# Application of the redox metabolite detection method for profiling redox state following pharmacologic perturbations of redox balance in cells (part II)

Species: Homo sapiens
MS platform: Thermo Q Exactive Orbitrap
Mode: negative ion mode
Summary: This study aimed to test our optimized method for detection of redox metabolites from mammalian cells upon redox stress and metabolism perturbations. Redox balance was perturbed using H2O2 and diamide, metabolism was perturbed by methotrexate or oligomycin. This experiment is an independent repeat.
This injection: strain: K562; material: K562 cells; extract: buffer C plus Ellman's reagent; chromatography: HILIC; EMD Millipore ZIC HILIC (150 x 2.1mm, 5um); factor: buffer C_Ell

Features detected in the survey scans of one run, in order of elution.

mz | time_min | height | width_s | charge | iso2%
293.064 | 13.96 | 4.7e5 | 14 | 1 | -
170.997 | 13.96 | 1.2e5 | 127 | - | -
177.029 | 13.96 | 7.5e4 | 74 | - | -
143.108 | 13.99 | 5.5e5 | 15 | - | -
145.014 | 13.99 | 2.3e5 | 48 | - | -
489.158 | 13.99 | 1.2e5 | 13 | 1 | -
543.170 | 13.99 | 1.1e5 | 5 | - | -
384.193 | 13.99 | 8.9e4 | 37 | - | -
157.087 | 13.99 | 8.8e4 | 348 | - | -
120.972 | 13.99 | 8.2e4 | 81 | - | -
407.145 | 13.99 | 7.6e4 | 13 | - | -
581.258 | 13.99 | 7.5e4 | 9 | 1 | -
467.176 | 14.01 | 1.6e5 | 15 | - | -
132.086 | 14.03 | 4.9e5 | 9 | - | -
101.024 | 14.03 | 2.2e5 | 295 | - | -
620.311 | 14.03 | 1.6e5 | 25 | - | -
815.403 | 14.03 | 1.1e5 | 26 | - | -
761.391 | 14.03 | 6.6e4 | 30 | - | -
154.062 | 14.07 | 3.7e5 | 43 | - | -
76.970 | 14.07 | 1.3e5 | 245 | - | -
127.999 | 14.07 | 1.1e5 | 43 | - | -
557.306 | 14.07 | 9.4e4 | 25 | 1 | 39
188.020 | 14.07 | 9.3e4 | 43 | - | -
989.515 | 14.07 | 8.6e4 | 26 | - | -
733.391 | 14.07 | 7.7e4 | 22 | - | -
163.025 | 14.07 | 7.0e4 | 85 | - | -
619.308 | 14.10 | 7.2e5 | 25 | - | -
445.194 | 14.10 | 4.9e5 | 29 | 1 | 4
271.081 | 14.10 | 4.3e5 | 37 | - | -
717.426 | 14.10 | 4.2e5 | 24 | 1 | -
173.112 | 14.10 | 3.8e5 | 15 | - | -
543.312 | 14.10 | 3.3e5 | 24 | - | -
235.122 | 14.10 | 2.8e5 | 54 | 1 | -
967.535 | 14.10 | 1.1e5 | 22 | - | -
115.040 | 14.10 | 1.0e5 | 354 | - | -
112.988 | 14.10 | 1.0e5 | 61 | - | -
77.274 | 14.10 | 9.1e4 | 11 | - | -
131.088 | 14.10 | 8.9e4 | 13 | - | -
132.080 | 14.10 | 8.8e4 | 22 | - | -
77.272 | 14.10 | 6.3e4 | 19 | - | -
237.125 | 14.14 | 4.9e5 | 82 | - | -
293.176 | 14.14 | 3.2e5 | 103 | 1 | -
869.557 | 14.14 | 2.1e5 | 15 | 1 | -
891.538 | 14.14 | 1.6e5 | 22 | 1 | -
151.040 | 14.14 | 9.4e4 | 348 | - | -
739.407 | 14.14 | 9.3e4 | 28 | - | -
95.980 | 14.14 | 8.2e4 | 162 | - | -
143.072 | 14.14 | 7.7e4 | 345 | - | -
294.135 | 14.14 | 7.5e4 | 46 | - | -
195.051 | 14.14 | 7.0e4 | 37 | - | -
128.035 | 14.17 | 9.6e5 | 24 | - | -
174.102 | 14.17 | 9.1e5 | 22 | - | -
173.097 | 14.17 | 3.6e5 | 15 | - | -
169.098 | 14.17 | 2.7e5 | 41 | - | -
183.113 | 14.17 | 2.5e5 | 24 | - | -
99.009 | 14.17 | 2.2e5 | 137 | - | -
114.056 | 14.17 | 2.0e5 | 129 | - | -
559.276 | 14.17 | 2.0e5 | 25 | 1 | -
523.333 | 14.17 | 1.9e5 | 21 | 1 | -
112.052 | 14.17 | 1.4e5 | 354 | - | -
173.165 | 14.17 | 8.4e4 | 15 | - | -
239.060 | 14.17 | 7.9e4 | 108 | - | -
161.009 | 14.17 | 7.8e4 | 218 | - | -
98.025 | 14.17 | 7.4e4 | 181 | - | -
531.336 | 14.17 | 7.3e4 | 19 | - | -
94.981 | 14.21 | 1.0e6 | 20 | - | -
175.108 | 14.21 | 2.3e5 | 22 | - | -
433.175 | 14.21 | 1.9e5 | 26 | 1 | -
697.449 | 14.21 | 1.6e5 | 18 | - | -
227.202 | 14.21 | 1.5e5 | 173 | 1 | -
196.090 | 14.21 | 9.6e4 | 46 | - | -
238.128 | 14.21 | 8.3e4 | 36 | - | -
133.087 | 14.21 | 8.0e4 | 32 | - | -
190.036 | 14.21 | 6.3e4 | 35 | - | -
913.519 | 14.21 | 6.0e4 | 26 | - | -
143.108 | 14.25 | 5.1e5 | 11 | 1 | -
385.163 | 14.25 | 1.6e5 | 31 | - | -
239.140 | 14.25 | 1.1e5 | 81 | - | -
719.401 | 14.25 | 1.1e5 | 22 | - | -
755.374 | 14.25 | 9.7e4 | 24 | - | -
275.013 | 14.25 | 7.3e4 | 15 | - | -
121.030 | 14.28 | 6.8e5 | 9 | - | -
565.294 | 14.28 | 3.5e5 | 28 | 1 | 6
173.113 | 14.28 | 2.9e5 | 15 | - | -
641.291 | 14.28 | 1.7e5 | 30 | 1 | 10
71.014 | 14.28 | 1.1e5 | 133 | - | -
369.188 | 14.28 | 9.8e4 | 34 | - | -
251.094 | 14.30 | 1.9e5 | 40 | 1 | -
370.203 | 14.32 | 3.5e5 | 29 | - | -
129.092 | 14.32 | 1.8e5 | 360 | - | -
130.087 | 14.32 | 1.0e5 | 218 | - | -
587.275 | 14.32 | 6.1e4 | 14 | - | -
178.060 | 14.35 | 3.1e5 | 48 | - | -
229.062 | 14.35 | 2.5e5 | 46 | - | -
391.181 | 14.35 | 2.5e5 | 22 | 1 | -
565.154 | 14.35 | 6.0e4 | 14 | - | -
96.970 | 14.39 | 7.2e5 | 11 | - | -
143.108 | 14.39 | 5.0e5 | 9 | - | -
121.030 | 14.43 | 8.5e5 | 22 | - | -
129.019 | 14.43 | 5.6e5 | 59 | - | -
135.971 | 14.43 | 1.7e5 | 107 | - | -
213.085 | 14.43 | 8.1e4 | 46 | - | -
174.017 | 14.46 | 6.0e4 | 83 | - | -
235.079 | 14.50 | 2.3e5 | 28 | - | -
315.046 | 14.50 | 1.4e5 | 25 | - | -
391.041 | 14.50 | 6.8e4 | 15 | - | -
279.069 | 14.50 | 6.5e4 | 26 | - | -
194.947 | 14.50 | 6.0e4 | 50 | - | -
128.035 | 14.53 | 7.4e5 | 11 | - | -
172.958 | 14.53 | 1.1e5 | 55 | - | -
337.028 | 14.55 | 6.0e4 | 24 | - | -
143.108 | 14.57 | 4.8e5 | 11 | - | -
301.051 | 14.57 | 1.1e5 | 28 | - | -
295.034 | 14.57 | 9.1e4 | 22 | - | -
73.030 | 14.64 | 2.5e5 | 193 | - | -
94.981 | 14.68 | 9.9e5 | 13 | - | -
213.982 | 14.68 | 2.1e5 | 33 | - | -
187.120 | 14.68 | 1.8e5 | 22 | - | -
96.970 | 14.75 | 6.7e5 | 20 | - | -
216.929 | 14.75 | 1.0e5 | 105 | - | -
128.035 | 14.79 | 6.4e5 | 9 | - | -
94.993 | 14.79 | 2.9e5 | 118 | - | -
116.929 | 14.79 | 1.2e5 | 61 | - | -
194.906 | 14.79 | 7.2e4 | 57 | - | -
121.030 | 14.86 | 6.7e5 | 18 | - | -
143.108 | 14.86 | 4.8e5 | 13 | - | -
94.981 | 14.90 | 8.3e5 | 7 | - | -
90.971 | 14.94 | 3.0e5 | 81 | - | -
152.927 | 14.94 | 1.0e5 | 186 | - | -
112.937 | 14.94 | 9.7e4 | 13 | - | -
78.959 | 14.97 | 1.4e5 | 66 | - | -
91.022 | 15.01 | 7.3e5 | 13 | - | -
94.981 | 15.05 | 7.9e5 | 15 | - | -
128.035 | 15.05 | 7.2e5 | 18 | - | -
96.970 | 15.05 | 6.2e5 | 15 | - | -
143.108 | 15.05 | 4.8e5 | 11 | - | -
112.988 | 15.05 | 6.8e4 | 166 | - | -
258.892 | 15.08 | 7.2e4 | 149 | - | -
224.916 | 15.12 | 1.5e5 | 236 | - | -
121.030 | 15.19 | 6.5e5 | 22 | - | -
90.971 | 15.19 | 3.1e5 | 13 | - | -
118.952 | 15.19 | 1.0e5 | 188 | - | -
143.108 | 15.23 | 4.8e5 | 15 | - | -
94.993 | 15.23 | 3.3e5 | 22 | - | -
192.920 | 15.26 | 1.0e5 | 197 | - | -
96.970 | 15.30 | 6.2e5 | 9 | - | -
94.993 | 15.34 | 3.4e5 | 13 | - | -
96.970 | 15.45 | 5.9e5 | 9 | - | -
128.035 | 15.48 | 5.4e5 | 9 | - | -
143.108 | 15.56 | 5.1e5 | 22 | - | -
91.022 | 15.59 | 7.6e5 | 42 | - | -
96.970 | 15.59 | 5.8e5 | 13 | - | -
90.971 | 15.59 | 3.1e5 | 39 | - | -
94.981 | 15.63 | 8.2e5 | 24 | - | -
213.982 | 15.63 | 4.1e5 | 26 | 1 | -
166.054 | 15.63 | 3.6e5 | 348 | 1 | -
74.994 | 15.63 | 6.9e4 | 260 | - | -
128.035 | 15.67 | 5.9e5 | 11 | - | -
158.944 | 15.67 | 1.4e5 | 241 | - | -
115.077 | 15.70 | 2.7e5 | 74 | - | -
117.019 | 15.74 | 1.5e5 | 44 | - | -
94.993 | 15.78 | 3.7e5 | 20 | - | -
444.948 | 15.78 | 2.5e5 | 25 | - | -
245.954 | 15.78 | 9.5e4 | 26 | - | -
154.960 | 15.78 | 7.5e4 | 81 | - | -
128.035 | 15.88 | 6.5e5 | 11 | - | -
143.108 | 15.88 | 4.7e5 | 11 | - | -
94.981 | 15.96 | 7.6e5 | 18 | - | -
121.030 | 15.96 | 6.3e5 | 28 | - | -
96.970 | 15.99 | 5.3e5 | 18 | - | -
90.971 | 15.99 | 3.1e5 | 20 | - | -
128.035 | 16.03 | 5.9e5 | 7 | - | -
122.968 | 16.03 | 2.0e5 | 112 | - | -
78.959 | 16.03 | 1.2e5 | 18 | - | -
91.022 | 16.07 | 8.1e5 | 18 | 1 | -
89.024 | 16.07 | 2.6e5 | 39 | - | -
121.030 | 16.10 | 5.7e5 | 11 | - | -
94.993 | 16.10 | 4.0e5 | 20 | - | -
100.986 | 16.10 | 2.5e5 | 147 | - | -
94.981 | 16.14 | 8.4e5 | 18 | - | -
128.035 | 16.18 | 5.4e5 | 9 | - | -
121.030 | 16.25 | 5.5e5 | 7 | - | -
94.993 | 16.25 | 4.4e5 | 15 | - | -
128.035 | 16.29 | 5.2e5 | 7 | - | -
89.024 | 16.29 | 2.6e5 | 13 | - | -
94.981 | 16.40 | 7.7e5 | 7 | - | -
91.022 | 16.40 | 7.0e5 | 13 | - | -
128.035 | 16.40 | 5.4e5 | 11 | - | -
143.108 | 16.40 | 4.8e5 | 35 | - | -
121.030 | 16.43 | 4.9e5 | 7 | - | -
94.981 | 16.51 | 6.9e5 | 7 | - | -
96.970 | 16.54 | 4.7e5 | 11 | - | -
78.959 | 16.54 | 1.1e5 | 131 | - | -
128.035 | 16.58 | 5.6e5 | 9 | - | -
91.022 | 16.61 | 7.5e5 | 11 | - | -
121.030 | 16.61 | 5.2e5 | 7 | - | -
96.970 | 16.65 | 4.9e5 | 33 | - | -
90.971 | 16.65 | 3.1e5 | 61 | - | -
250.948 | 16.65 | 1.6e5 | 182 | - | -
94.981 | 16.69 | 7.3e5 | 9 | - | -
